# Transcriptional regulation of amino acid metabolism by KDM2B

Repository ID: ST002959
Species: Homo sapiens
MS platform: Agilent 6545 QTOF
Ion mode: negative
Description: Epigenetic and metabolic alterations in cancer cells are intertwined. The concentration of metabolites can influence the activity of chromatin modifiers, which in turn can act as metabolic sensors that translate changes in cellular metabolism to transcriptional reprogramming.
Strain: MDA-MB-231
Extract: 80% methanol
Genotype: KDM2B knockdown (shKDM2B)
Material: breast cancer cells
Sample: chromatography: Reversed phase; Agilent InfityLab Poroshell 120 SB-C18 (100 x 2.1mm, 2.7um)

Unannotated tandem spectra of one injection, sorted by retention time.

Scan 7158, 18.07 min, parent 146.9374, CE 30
intense, >40%:
54.3615, 58.2115, 65.0554, 88.6943, 91.5396, 102.9472, 105.3289

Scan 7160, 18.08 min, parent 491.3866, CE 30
intense, >40%:
51.9949, 61.9871, 64.9853, 68.9942, 149.0254, 156.1732, 214.9912, 450.9901

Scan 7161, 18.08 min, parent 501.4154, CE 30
intense, >40%:
64.8850, 117.0786, 134.0952, 296.9961, 317.0031, 337.0093, 357.0177, 462.9602

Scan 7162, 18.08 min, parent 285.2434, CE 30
intense, >40%:
285.2444
moderate, 10-40%:
239.2377
faint, <10%:
69.9510, 137.0004, 178.9927, 180.9922, 216.9873, 220.9829, 224.9971, 236.2855, 240.2412, 244.9823, 264.9919, 267.1949

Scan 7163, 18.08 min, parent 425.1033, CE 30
intense, >40%:
381.1168, 425.1065
moderate, 10-40%:
382.1147
faint, <10%:
364.9799

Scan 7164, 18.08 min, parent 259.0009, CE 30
intense, >40%:
129.0197, 146.9373, 154.9914, 174.9970
moderate, 10-40%:
102.9470, 130.0166, 192.9873, 195.0043, 216.0385, 238.9922, 259.0034
faint, <10%:
72.9626, 128.0234, 198.9983

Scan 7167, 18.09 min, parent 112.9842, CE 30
intense, >40%:
68.9943
faint, <10%:
70.9006, 72.0659, 92.9947, 111.1273, 112.9848

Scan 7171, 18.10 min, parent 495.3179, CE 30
intense, >40%:
431.3008, 449.3138
moderate, 10-40%:
432.3064, 450.3154
faint, <10%:
287.0118

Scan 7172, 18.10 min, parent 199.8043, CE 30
intense, >40%:
162.8380, 164.8351, 199.8049
faint, <10%:
135.0042, 163.8379, 178.9927, 180.9899, 194.1265

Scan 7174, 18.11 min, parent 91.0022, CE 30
intense, >40%:
71.2781
moderate, 10-40%:
56.2961, 66.4778, 87.2845

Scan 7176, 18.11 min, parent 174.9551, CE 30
intense, >40%:
146.9592
moderate, 10-40%:
160.9756, 174.9554
faint, <10%:
111.0052, 116.9261, 118.9644, 129.0198, 130.0166, 130.8744, 147.9630, 154.9915

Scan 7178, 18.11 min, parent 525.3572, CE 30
intense, >40%:
70.9833, 97.7162, 241.3647, 457.3707
moderate, 10-40%:
50.3674, 54.8764, 57.7433, 59.1585, 93.3786, 127.6491, 140.2165, 155.2957, 187.6584

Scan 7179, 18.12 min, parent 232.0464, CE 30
intense, >40%:
232.0474
faint, <10%:
69.9082, 86.0092, 87.0051, 101.0209, 102.0036, 115.9193, 116.9957, 166.9917, 187.8707, 190.9915, 210.9992, 212.9959, 213.8684

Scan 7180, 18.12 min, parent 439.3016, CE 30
intense, >40%:
71.9749, 84.8818, 89.0735, 101.9587, 378.9812, 419.1438

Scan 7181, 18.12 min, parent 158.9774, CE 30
intense, >40%:
131.0122
moderate, 10-40%:
102.9867, 114.9875, 130.0165
faint, <10%:
68.9942, 75.0037, 86.0085, 86.9921, 92.9947, 97.0644, 116.9273, 131.9834, 144.9986, 152.1504

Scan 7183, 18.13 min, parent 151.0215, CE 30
intense, >40%:
105.0158
moderate, 10-40%:
104.0196, 130.0152, 131.0123
faint, <10%:
66.0216, 71.9732, 122.9514

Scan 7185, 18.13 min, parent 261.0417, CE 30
intense, >40%:
130.0166, 131.0123
moderate, 10-40%:
129.0199, 217.0326, 218.0310, 261.0393
faint, <10%:
216.0355, 219.0268, 220.9829, 240.9881, 243.0311, 244.0259

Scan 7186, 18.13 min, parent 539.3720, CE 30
intense, >40%:
93.8692, 145.9656, 155.9180, 203.7963, 349.4183, 492.3817

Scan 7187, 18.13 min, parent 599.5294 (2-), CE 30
intense, >40%:
185.8743, 186.8757, 187.8708, 553.4041
moderate, 10-40%:
188.0369, 330.6630, 468.3543, 473.2766, 519.0010, 525.4187, 526.4139, 554.4166, 563.3136, 564.3041

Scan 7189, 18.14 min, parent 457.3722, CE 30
intense, >40%:
385.3156, 457.3706
moderate, 10-40%:
313.2573, 331.2684
faint, <10%:
131.0153, 135.0473, 189.0952, 295.2467, 314.2587, 332.2716, 367.3056, 368.3029, 386.3145

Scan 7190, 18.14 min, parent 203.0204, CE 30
intense, >40%:
158.0108
moderate, 10-40%:
130.0166, 157.0152
faint, <10%:
129.0198, 182.9879

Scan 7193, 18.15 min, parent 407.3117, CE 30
intense, >40%:
66.0909, 191.2120, 346.9901, 366.9854, 386.9926

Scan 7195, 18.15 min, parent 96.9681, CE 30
intense, >40%:
78.9575

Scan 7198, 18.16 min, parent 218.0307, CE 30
intense, >40%:
218.0310
moderate, 10-40%:
144.0315, 145.0284, 172.0274, 173.0226
faint, <10%:
86.0085, 87.0051, 135.0042, 143.0348, 171.0305, 178.9927, 198.9823, 200.0193, 201.0158

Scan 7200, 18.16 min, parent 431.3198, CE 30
intense, >40%:
52.9302, 71.9385, 135.0473, 206.9196, 223.0002, 243.0056, 253.2191, 253.8624

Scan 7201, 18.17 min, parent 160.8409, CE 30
intense, >40%:
160.8403
moderate, 10-40%:
116.9273, 132.9798
faint, <10%:
86.0085, 105.0158, 115.9880, 120.9889, 131.9834, 142.9245, 146.9609, 158.9361

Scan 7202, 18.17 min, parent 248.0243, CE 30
intense, >40%:
112.9849, 174.0242, 175.0192, 202.0195, 203.0157
moderate, 10-40%:
102.9997, 130.9924, 136.9092, 176.9971, 185.8742, 201.0240, 209.0018, 220.0295, 228.9901

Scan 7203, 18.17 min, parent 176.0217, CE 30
intense, >40%:
146.9607
moderate, 10-40%:
70.0415, 92.9946, 113.0005, 118.9646, 176.0228
faint, <10%:
115.9667, 125.9066, 130.0166, 131.0123, 147.9630, 154.9915, 160.9758

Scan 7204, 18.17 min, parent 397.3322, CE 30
intense, >40%:
397.3333
moderate, 10-40%:
335.3318, 379.3246
faint, <10%:
57.9072, 59.0572, 233.0025, 253.0090, 290.9867, 336.3355, 353.3416, 356.9729, 369.8831, 380.3284

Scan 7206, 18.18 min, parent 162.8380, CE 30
intense, >40%:
162.8379
moderate, 10-40%:
118.9918
faint, <10%:
54.0247, 89.0033, 92.9947, 116.9981, 131.0123, 139.1004, 142.9912, 159.8600

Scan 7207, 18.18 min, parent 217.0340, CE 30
intense, >40%:
172.0274, 217.0329
moderate, 10-40%:
144.0314, 171.0302
faint, <10%:
86.0092, 87.0051, 113.0030, 115.9193, 133.0090, 143.0349, 153.0156, 176.9948, 197.0031, 200.0194

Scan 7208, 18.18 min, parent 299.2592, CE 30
intense, >40%:
59.0125, 299.2612
faint, <10%:
57.0149, 60.0157, 70.9238, 75.0068, 175.0017, 195.0068, 214.9942, 237.1768, 238.9957, 253.2535, 258.9995, 278.9885

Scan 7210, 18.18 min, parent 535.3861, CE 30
intense, >40%:
489.3795
moderate, 10-40%:
94.9789, 490.3870
faint, <10%:
122.9746, 471.3683

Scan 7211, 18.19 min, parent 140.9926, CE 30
intense, >40%:
70.5828
moderate, 10-40%:
58.7677, 75.5582

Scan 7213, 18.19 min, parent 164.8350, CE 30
intense, >40%:
164.8353
moderate, 10-40%:
136.9305, 149.0081
faint, <10%:
144.0330, 145.0268, 147.0437, 153.1360, 156.4735

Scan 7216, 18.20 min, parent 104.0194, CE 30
intense, >40%:
59.1494, 68.5001, 77.9007

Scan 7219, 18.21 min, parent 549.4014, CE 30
intense, >40%:
503.3927
moderate, 10-40%:
108.9951, 340.9814, 504.4011
faint, <10%:
98.0450, 145.8402, 159.0350, 328.9926, 402.9896, 448.9802, 505.2402

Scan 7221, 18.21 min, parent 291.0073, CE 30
intense, >40%:
131.0122, 145.0285, 186.9972, 207.0035
moderate, 10-40%:
130.0152, 144.0313, 166.9917, 204.9881, 227.0112, 230.9882, 246.0631, 247.0619, 250.9942, 270.9796

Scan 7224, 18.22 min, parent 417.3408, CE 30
intense, >40%:
69.9721, 149.0269, 345.2495
moderate, 10-40%:
94.9797, 133.0090, 228.9868, 248.9922, 270.7048, 276.7654, 283.2625, 329.2531, 338.1153, 356.9857, 376.9808

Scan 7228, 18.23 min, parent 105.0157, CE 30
intense, >40%:
51.1092, 56.3362, 58.9974, 68.1994, 71.4078

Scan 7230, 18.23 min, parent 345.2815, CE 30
intense, >40%:
283.2624
moderate, 10-40%:
94.9789, 284.2686, 345.2859
faint, <10%:
59.0124, 63.8936, 69.9371, 78.9574, 211.9852, 280.9792, 284.9978, 304.9793, 331.2684

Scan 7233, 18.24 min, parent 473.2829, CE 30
intense, >40%:
473.2861

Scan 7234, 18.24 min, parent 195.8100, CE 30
intense, >40%:
160.8403, 164.8349, 195.8100
moderate, 10-40%:
130.9910
faint, <10%:
92.9275, 154.9915, 158.8449, 174.9995

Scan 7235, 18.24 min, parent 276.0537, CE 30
intense, >40%:
130.0165, 131.0123, 145.0283, 192.9900
moderate, 10-40%:
144.0315, 232.0477, 233.0438, 234.1881
faint, <10%:
129.0198, 212.9959, 236.9968, 244.0292, 258.0414, 276.0549

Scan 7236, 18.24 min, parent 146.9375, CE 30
intense, >40%:
71.0310
moderate, 10-40%:
102.9472, 120.3978

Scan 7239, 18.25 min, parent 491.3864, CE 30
intense, >40%:
69.8955
moderate, 10-40%:
238.1743, 283.0004, 345.8037, 349.1830, 366.9788, 410.9951, 450.9901

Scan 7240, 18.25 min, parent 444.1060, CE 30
intense, >40%:
160.8404, 444.1025
faint, <10%:
69.9404, 131.0123, 159.0066, 283.2670, 409.1379, 412.1351, 413.1287

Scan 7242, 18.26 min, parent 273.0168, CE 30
intense, >40%:
96.9589, 169.0075, 232.9857, 252.9884
moderate, 10-40%:
78.9574, 92.9947, 129.0198, 130.0166, 142.9910, 144.0313, 189.0141, 192.9899, 208.9846, 212.9989

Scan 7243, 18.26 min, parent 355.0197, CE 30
intense, >40%:
231.0046
moderate, 10-40%:
80.1091, 190.9915, 204.9881, 210.9963, 228.9901, 251.0131, 254.9903, 266.9879, 270.9796, 294.9819, 314.9893, 334.9939
faint, <10%:
103.1416

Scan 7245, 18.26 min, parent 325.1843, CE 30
intense, >40%:
325.1829
faint, <10%:
183.0095

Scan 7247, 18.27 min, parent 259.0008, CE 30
intense, >40%:
146.9371, 154.9912, 174.9973
moderate, 10-40%:
102.9472, 129.0197, 130.0163, 192.9899, 195.0043, 218.9868, 238.9957
faint, <10%:
128.0234, 198.9983, 216.0385, 242.0348

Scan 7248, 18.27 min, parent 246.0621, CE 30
intense, >40%:
246.0631
moderate, 10-40%:
180.9880, 204.9881, 226.9912
faint, <10%:
71.8835, 87.0051, 101.0209, 112.9837, 130.9909, 176.9971, 178.9927, 198.9823, 206.9874, 224.9971

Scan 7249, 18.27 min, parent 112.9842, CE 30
intense, >40%:
68.9943
faint, <10%:
63.2394, 75.5912, 97.9217, 107.4965, 108.2019, 112.9848

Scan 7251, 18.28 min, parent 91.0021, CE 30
intense, >40%:
71.3552
moderate, 10-40%:
61.4440, 66.4157

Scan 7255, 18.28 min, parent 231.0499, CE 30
intense, >40%:
231.0514
faint, <10%:
86.0092, 87.0051, 99.9243, 100.0248, 115.9193, 127.0195, 130.9909, 147.0048, 170.9878, 182.9855, 187.8704, 190.9915, 210.9995

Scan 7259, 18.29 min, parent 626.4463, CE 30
intense, >40%:
626.4529
moderate, 10-40%:
69.9049, 168.9618
faint, <10%:
61.9866, 112.8698, 239.2483, 276.8877, 291.9968, 581.3765

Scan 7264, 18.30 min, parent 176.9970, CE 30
intense, >40%:
92.9946, 113.0007, 141.8675
moderate, 10-40%:
131.0151, 132.0107, 176.9971
faint, <10%:
62.9873, 63.9276, 146.9609, 148.9650, 156.9909, 159.8772, 160.1287, 161.1037

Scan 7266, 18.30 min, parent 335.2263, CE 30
intense, >40%:
335.2267
faint, <10%:
96.9583, 182.9855, 186.9969, 191.0115, 207.0043, 210.9818, 227.2027, 228.9901, 231.0049, 254.9903, 266.9838, 294.9819, 314.9893

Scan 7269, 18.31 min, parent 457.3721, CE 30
intense, >40%:
385.3155, 457.3707
moderate, 10-40%:
313.2574, 331.2684
faint, <10%:
131.0151, 135.0473, 173.0248, 189.0930, 295.2459, 332.2715, 367.3060, 368.3093, 386.3137, 396.9879

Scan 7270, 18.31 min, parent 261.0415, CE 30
intense, >40%:
130.0153, 131.0123
moderate, 10-40%:
129.0199, 217.0329, 218.0306
faint, <10%:
154.9915, 157.0096, 216.0385, 219.0268, 220.9829, 240.9881, 243.0315, 244.0260, 261.0436

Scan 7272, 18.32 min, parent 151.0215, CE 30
intense, >40%:
105.0159
moderate, 10-40%:
104.0196, 122.9514, 130.9924
faint, <10%:
54.0002, 58.0593

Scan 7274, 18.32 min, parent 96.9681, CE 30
intense, >40%:
78.9574
faint, <10%:
79.9556, 82.0986, 92.8774

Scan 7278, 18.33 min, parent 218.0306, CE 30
intense, >40%:
218.0310
faint, <10%:
86.0085, 87.0052, 127.8697, 135.0056, 144.0313, 145.0284, 159.8580, 172.0272, 173.0226, 178.9927, 198.9823, 200.0193, 201.0158

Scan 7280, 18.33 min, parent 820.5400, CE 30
intense, >40%:
820.5455
faint, <10%:
481.4276, 537.2792, 592.8452

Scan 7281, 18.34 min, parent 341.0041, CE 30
intense, >40%:
216.9907, 236.9968
moderate, 10-40%:
254.9864, 257.0027, 283.2668, 300.9876
faint, <10%:
76.0597, 84.9931, 240.9881, 265.2502, 320.9803

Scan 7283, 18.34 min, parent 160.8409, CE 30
intense, >40%:
160.8403
moderate, 10-40%:
116.9274
faint, <10%:
57.0333, 59.0124, 71.9344, 99.0434, 104.9852, 118.9660, 120.9889, 131.9834, 132.9799, 140.9962, 142.9245, 146.9592

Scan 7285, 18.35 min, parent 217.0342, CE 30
intense, >40%:
217.0329
moderate, 10-40%:
172.0273
faint, <10%:
86.0085, 87.0051, 113.0030, 127.8683, 133.0090, 143.0348, 144.0313, 152.9959, 159.8600, 171.0310, 176.9971, 197.0031

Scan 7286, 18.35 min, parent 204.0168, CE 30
intense, >40%:
158.0108, 159.0083
moderate, 10-40%:
130.0168, 131.0122, 157.0154
faint, <10%:
75.0037, 116.9945, 120.9888, 127.8697, 129.0198, 140.9964, 159.8584, 160.9506, 164.9955

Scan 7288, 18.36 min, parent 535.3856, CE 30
intense, >40%:
489.3792
moderate, 10-40%:
94.9795, 490.3877
faint, <10%:
122.9733, 506.1027

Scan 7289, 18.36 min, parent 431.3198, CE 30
intense, >40%:
90.9319, 283.2625, 325.1829, 342.2210, 343.2200
moderate, 10-40%:
189.9071, 223.0002, 263.0109, 284.2690, 337.1678, 339.1849, 350.9910, 369.1555, 390.9803

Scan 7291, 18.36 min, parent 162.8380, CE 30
intense, >40%:
162.8379
moderate, 10-40%:
118.9918
faint, <10%:
89.0041, 92.9947, 114.9991, 117.9279, 131.0123, 138.9884, 142.9911, 144.0313

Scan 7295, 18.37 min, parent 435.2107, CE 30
intense, >40%:
435.2102
faint, <10%:
205.7641, 266.9879, 290.9867, 310.9926, 328.9813, 330.9998, 374.9823, 388.1506, 394.9849, 414.9833

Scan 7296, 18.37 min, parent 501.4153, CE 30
intense, >40%:
56.9790, 59.0800, 120.1339, 141.1424, 217.0328, 218.0310, 243.0271, 257.9667, 280.0257, 317.0031, 337.0093, 356.9793

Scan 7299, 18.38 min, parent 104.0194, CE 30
intense, >40%:
72.9650, 101.7315

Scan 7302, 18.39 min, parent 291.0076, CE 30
intense, >40%:
131.0123, 145.0282, 186.9970, 207.0040
moderate, 10-40%:
130.0166, 144.0313, 166.9917, 204.9881, 247.0582, 270.9796
faint, <10%:
141.1265, 246.0594, 250.9942, 256.8894

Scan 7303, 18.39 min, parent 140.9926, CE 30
intense, >40%:
69.9526
moderate, 10-40%:
59.0972, 71.2165, 107.2980, 128.8781, 129.4490

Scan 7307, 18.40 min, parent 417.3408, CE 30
intense, >40%:
133.0090, 149.0270, 272.9963, 283.2625, 345.2494
moderate, 10-40%:
132.0122, 228.9901, 229.9991, 248.9959, 263.3267, 293.0027, 356.9793

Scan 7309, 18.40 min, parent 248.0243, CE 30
intense, >40%:
174.0243, 175.0190, 202.0195, 203.0148
moderate, 10-40%:
102.9998, 112.9837, 173.0269, 176.9948, 184.0018, 201.0212, 206.9874, 218.0310, 220.0295, 228.9901

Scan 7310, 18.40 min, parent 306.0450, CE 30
intense, >40%:
174.0240, 175.0190, 266.9864, 288.0335
moderate, 10-40%:
130.0166, 131.0123, 173.0269, 220.9829, 234.1844, 244.0256, 244.9830, 262.0385, 287.0395, 289.0333

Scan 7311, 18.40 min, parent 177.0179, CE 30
intense, >40%:
92.9947, 113.0007, 131.0130, 132.0120, 177.0175
moderate, 10-40%:
87.0051, 102.0036, 130.0166, 141.8672
faint, <10%:
145.0284, 147.0082, 147.9630, 148.9650, 157.0077

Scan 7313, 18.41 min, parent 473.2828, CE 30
intense, >40%:
473.2861

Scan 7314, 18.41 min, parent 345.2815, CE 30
intense, >40%:
283.2623, 345.2859
moderate, 10-40%:
94.9788, 331.2686
faint, <10%:
76.9681, 78.9574, 221.0235, 284.2690, 284.9978, 304.9844, 313.0365, 313.2573, 327.0486, 328.0494

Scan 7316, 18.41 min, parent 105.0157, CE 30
intense, >40%:
71.2918, 97.7226

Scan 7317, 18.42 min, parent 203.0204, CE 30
intense, >40%:
157.0152, 158.0108
moderate, 10-40%:
130.0166
faint, <10%:
129.0199, 182.9878

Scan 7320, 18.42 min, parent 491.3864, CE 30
intense, >40%:
71.9761, 74.9409, 181.1308, 340.9754, 348.9294

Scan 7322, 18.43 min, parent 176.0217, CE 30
intense, >40%:
146.9609
moderate, 10-40%:
92.9946, 113.0006, 118.9647, 160.9755
faint, <10%:
130.0163, 131.0137, 146.0108, 147.9630, 154.9915, 176.0227

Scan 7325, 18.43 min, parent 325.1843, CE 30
intense, >40%:
325.1829
faint, <10%:
183.0091, 304.9824

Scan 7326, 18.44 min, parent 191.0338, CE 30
intense, >40%:
102.9471
moderate, 10-40%:
58.9931, 146.9371, 160.8423
faint, <10%:
87.9237, 103.9189, 111.0074, 127.0168, 130.0166, 142.9926, 170.9878

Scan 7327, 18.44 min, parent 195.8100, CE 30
intense, >40%:
130.9910, 160.8402, 195.8100
faint, <10%:
70.9538, 78.9580, 92.9275, 131.9949, 133.0090, 154.9915, 158.8449, 164.8348, 174.9995, 176.9033, 177.0149

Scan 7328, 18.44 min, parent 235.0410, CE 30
intense, >40%:
89.0041, 103.0006, 189.0360
moderate, 10-40%:
102.0033, 131.0123, 145.0279, 150.9999, 174.0243, 188.0385, 194.9862, 214.9944, 217.0355, 218.0315
faint, <10%:
170.9878

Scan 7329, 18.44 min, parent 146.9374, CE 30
intense, >40%:
50.3003, 66.6865, 72.4938, 87.9238, 131.8627, 137.4196
